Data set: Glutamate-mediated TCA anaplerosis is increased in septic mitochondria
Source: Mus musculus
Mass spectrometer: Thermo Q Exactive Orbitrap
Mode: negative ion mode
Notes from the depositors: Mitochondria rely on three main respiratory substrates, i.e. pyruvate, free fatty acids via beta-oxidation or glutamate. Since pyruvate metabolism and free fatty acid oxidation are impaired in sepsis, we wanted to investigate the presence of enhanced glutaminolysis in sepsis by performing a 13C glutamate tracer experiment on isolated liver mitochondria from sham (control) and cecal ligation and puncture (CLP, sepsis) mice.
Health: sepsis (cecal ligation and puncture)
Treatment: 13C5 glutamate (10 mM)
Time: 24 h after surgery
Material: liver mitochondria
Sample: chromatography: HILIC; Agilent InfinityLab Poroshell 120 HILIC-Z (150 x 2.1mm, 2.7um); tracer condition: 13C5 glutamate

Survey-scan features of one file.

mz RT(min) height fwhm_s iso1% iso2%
249.979 8.33 2.3e5 145 - -
291.103 8.34 2.8e5 8 - -
360.179 8.36 5.0e5 7 17 -
223.021 8.37 1.7e6 98 - -
305.024 8.37 1.1e6 84 - -
267.047 8.37 3.5e5 67 - -
299.007 8.38 7.6e5 42 - -
151.063 8.39 4.7e6 4 - -
157.012 8.39 4.6e5 91 - -
187.023 8.39 2.6e5 25 - -
160.999 8.40 2.5e5 29 - -
355.089 8.43 5.7e5 5 - -
408.146 8.43 2.0e5 6 - -
327.118 8.45 9.6e5 7 13 -
201.125 8.45 7.4e5 7 10 -
255.149 8.45 5.0e5 7 - -
201.039 8.45 2.7e5 52 - -
250.132 8.46 4.3e6 7 5 -
267.097 8.46 2.9e6 7 10 -
78.959 8.46 1.3e6 10 - -
349.100 8.46 8.1e5 7 13 -
272.114 8.46 4.6e5 6 - -
396.116 8.47 1.2e6 5 - -
317.113 8.47 8.8e5 8 16 -
227.105 8.47 3.2e5 7 - -
342.113 8.47 2.5e5 53 - -
151.063 8.47 4.3e6 10 - -
256.125 8.47 1.2e6 5 - -
278.107 8.47 4.3e5 5 - -
331.142 8.47 2.4e5 8 - -
214.182 8.48 4.8e5 144 - -
371.074 8.48 2.0e5 5 - -
327.047 8.49 2.6e6 5 8 -
152.996 8.49 3.3e5 5 - -
172.135 8.49 2.1e5 9 - -
303.003 8.49 2.1e5 5 - -
133.052 8.50 9.1e5 2 - -
409.051 8.50 5.3e5 4 11 -
360.119 8.50 3.1e5 6 - -
362.176 8.50 2.2e5 7 - -
